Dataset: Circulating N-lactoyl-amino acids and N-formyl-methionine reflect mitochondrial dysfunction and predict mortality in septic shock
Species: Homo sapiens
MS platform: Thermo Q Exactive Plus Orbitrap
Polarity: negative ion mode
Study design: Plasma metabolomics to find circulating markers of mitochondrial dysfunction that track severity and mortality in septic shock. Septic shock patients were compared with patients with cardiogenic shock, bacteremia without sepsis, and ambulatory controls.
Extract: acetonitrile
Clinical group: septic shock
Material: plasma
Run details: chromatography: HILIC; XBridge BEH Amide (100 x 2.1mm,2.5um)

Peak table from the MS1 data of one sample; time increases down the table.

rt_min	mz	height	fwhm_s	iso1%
4.61	147.066	3.8e5	5	-
4.61	211.001	3.6e5	5	-
4.61	789.065	3.5e5	6	30
4.61	392.131	3.3e5	5	-
4.61	123.902	2.7e5	40	-
4.61	393.045	2.6e5	6	35
4.61	430.005	2.3e5	10	-
4.61	195.035	2.3e5	7	-
4.61	255.088	2.3e5	5	-
4.61	168.012	1.8e5	6	-
4.61	157.025	1.7e5	5	-
4.61	745.075	1.6e5	5	-
4.61	874.154	1.6e5	6	46
4.61	259.013	1.5e5	5	-
4.61	811.046	1.4e5	8	39
4.61	113.036	1.3e5	7	-
4.61	566.077	1.2e5	6	-
4.61	318.012	1.1e5	5	-
4.61	282.067	9.4e4	6	-
4.61	476.032	9.4e4	7	-
4.61	522.124	9.0e4	5	-
4.61	440.034	9.0e4	7	-
4.61	98.007	9.0e4	6	-
4.61	223.097	8.6e4	7	-
4.61	302.661	8.4e4	5	-
4.61	162.023	8.1e4	7	-
4.61	113.061	7.4e4	6	-
4.61	306.049	6.8e4	7	-
4.61	257.017	6.6e4	6	-
4.61	215.104	6.5e4	10	-
4.61	240.022	5.8e4	7	-
4.61	466.149	5.5e4	6	-
4.61	359.056	5.5e4	9	-
4.61	324.059	5.0e4	6	-
4.61	122.990	4.5e4	6	-
4.61	164.016	4.3e4	5	-
4.61	408.062	3.6e4	5	-
4.63	124.023	2.6e5	7	-
4.63	282.997	2.1e5	6	-
4.63	332.145	1.5e5	6	-
4.63	163.008	1.5e5	7	-
4.63	208.006	1.4e5	7	-
4.63	110.007	1.3e5	7	-
4.63	153.997	1.2e5	6	-
4.63	366.034	1.1e5	6	-
4.63	123.997	1.1e5	8	-
4.63	114.936	1.1e5	14	-
4.63	122.024	6.4e4	7	-
4.63	150.002	4.9e4	7	-
4.63	167.028	4.6e4	6	-
4.63	334.062	4.6e4	6	-
4.63	317.092	4.4e4	13	-
4.63	220.073	4.4e4	8	-
4.65	416.011	5.1e5	11	15
4.65	176.093	4.9e5	6	-
4.65	326.125	2.9e5	6	17
4.65	328.107	2.8e5	10	11
4.65	283.030	1.9e5	7	-
4.65	543.281	1.3e5	6	-
4.65	125.900	9.4e4	32	-
4.65	199.059	9.4e4	13	-
4.65	173.082	8.6e4	10	-
4.65	511.108	7.1e4	5	-
4.65	282.033	6.1e4	8	-
4.65	202.109	5.7e4	5	-
4.65	243.135	4.4e4	6	-
4.67	154.062	5.9e5	6	5
4.67	434.021	4.3e5	11	18
4.67	198.114	3.5e5	5	-
4.67	213.113	2.7e5	12	-
4.67	402.113	8.2e4	13	-
4.67	210.077	8.2e4	5	-
4.67	498.014	7.7e4	5	-
4.67	384.103	6.5e4	15	-
4.69	103.004	6.9e5	18	-
4.69	181.009	8.6e4	6	-
4.69	209.067	4.9e4	12	-
4.69	145.062	4.4e4	15	-
4.71	269.060	9.1e5	9	12
4.71	258.056	7.4e5	8	9
4.71	204.014	3.7e5	8	-
4.71	599.050	1.6e5	7	-
4.71	490.072	1.2e5	8	-
4.71	244.006	6.0e4	8	-
4.73	403.122	6.0e5	6	14
4.73	283.078	4.2e5	7	-
4.73	577.068	3.5e5	9	23
4.73	226.058	2.4e5	9	-
4.73	205.044	2.4e5	8	-
4.73	199.098	1.9e5	6	-
4.73	201.113	1.4e5	9	-
4.73	367.136	1.2e5	6	-
4.73	266.014	8.6e4	7	-
4.73	533.078	7.9e4	8	-
4.73	142.087	7.6e4	8	-
4.73	304.044	6.7e4	5	-
4.73	845.196	6.3e4	5	-
4.75	82.954	6.4e5	5	-
4.75	311.666	4.0e5	6	39
4.75	214.102	3.5e5	6	-
